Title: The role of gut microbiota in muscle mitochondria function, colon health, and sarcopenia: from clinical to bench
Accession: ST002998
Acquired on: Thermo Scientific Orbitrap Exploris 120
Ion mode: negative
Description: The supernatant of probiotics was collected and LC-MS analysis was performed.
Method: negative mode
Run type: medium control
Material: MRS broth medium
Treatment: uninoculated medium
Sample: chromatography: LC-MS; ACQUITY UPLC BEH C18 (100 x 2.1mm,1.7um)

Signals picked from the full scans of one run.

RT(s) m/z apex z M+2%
156 367.1 3.7e7 1 -
156 391.2 3.0e7 1 -
156 213.1 1.2e7 1 -
156 366.1 9.7e6 - -
156 393.2 9.7e6 - -
156 607.3 9.7e6 1 8
156 377.2 7.2e6 1 -
156 571.3 6.7e6 1 8
156 272.2 4.5e6 1 -
156 466.2 3.6e6 1 -
156 255.1 3.5e6 - -
156 431.2 2.8e6 1 -
156 452.2 2.2e6 1 -
156 357.2 2.2e6 1 -
156 387.2 2.1e6 1 -
156 187.1 3.1e7 1 4
156 89.0 2.5e7 - -
156 113.0 9.0e6 - -
156 302.2 7.0e6 1 -
156 101.0 6.4e6 - -
156 143.0 4.2e6 - -
156 163.1 3.0e6 - -
157 164.1 2.8e8 1 -
157 179.1 6.8e7 - -
157 161.0 7.5e6 1 -
158 344.1 1.1e8 1 3
158 147.0 2.3e7 1 8
158 471.2 5.2e6 1 -
158 381.2 2.4e7 1 -
158 291.1 1.1e7 - -
158 488.3 9.8e6 1 -
158 342.2 3.6e6 - -
158 87.0 2.4e6 - -
159 201.1 2.4e7 1 -
159 397.2 1.7e7 1 -
160 217.1 9.1e7 - -
160 203.1 5.0e7 1 -
160 383.1 1.4e7 1 -
160 173.1 7.8e6 - -
160 310.2 3.0e7 1 3
160 282.1 1.9e7 1 -
160 393.2 9.4e6 1 -
160 494.3 7.5e6 1 -
160 769.3 6.3e6 - -
160 281.1 3.1e6 - -
160 565.2 3.0e6 - -
161 130.1 2.8e8 1 -
161 221.1 2.3e7 1 -
161 213.1 1.4e7 1 -
161 401.2 7.1e6 - -
161 133.1 2.3e6 - -
161 637.4 2.2e6 1 -
162 298.1 3.2e6 - -
162 405.2 3.0e6 1 -
162 332.2 2.9e6 1 -
162 225.1 1.0e7 1 -
162 176.1 7.2e6 - -
163 328.1 2.4e7 1 -
163 160.1 6.1e6 - -
163 307.1 2.8e6 - -
164 119.0 3.0e7 1 -
166 377.2 2.6e6 1 -
166 272.2 2.0e6 1 -
167 217.1 4.6e7 - -
167 218.1 4.2e7 1 1
167 227.1 1.7e7 1 -
167 310.2 1.0e7 1 3
167 193.0 8.9e6 1 -
167 397.2 3.6e6 1 -
167 173.1 3.2e6 - -
167 407.2 2.4e6 - -
167 88.0 1.9e6 - -
168 130.1 2.0e8 1 -
168 146.0 1.1e7 - -
168 144.0 4.9e6 - -
168 528.3 3.7e6 1 6
168 389.2 3.4e6 - -
168 277.1 2.7e6 - -
168 126.0 2.5e6 1 -
168 298.1 1.8e6 - -
168 211.1 9.9e6 1 -
168 391.1 1.8e6 1 -
171 305.0 4.6e6 1 -
171 650.4 3.3e6 1 -
174 200.1 2.1e6 - -
174 425.2 9.6e6 1 3
174 475.2 3.1e6 - -
174 102.0 2.0e6 - -
175 173.1 5.7e7 1 -
175 353.2 3.6e7 1 -
175 318.2 1.2e7 1 -
175 227.1 5.3e6 1 -
175 201.1 4.4e6 - -
175 407.2 3.0e6 1 -
175 176.1 2.5e6 - -
175 341.1 2.4e6 - -
175 267.1 2.1e6 - -
175 438.2 2.0e6 1 -
175 652.4 2.0e6 1 -
175 428.3 2.0e6 - -
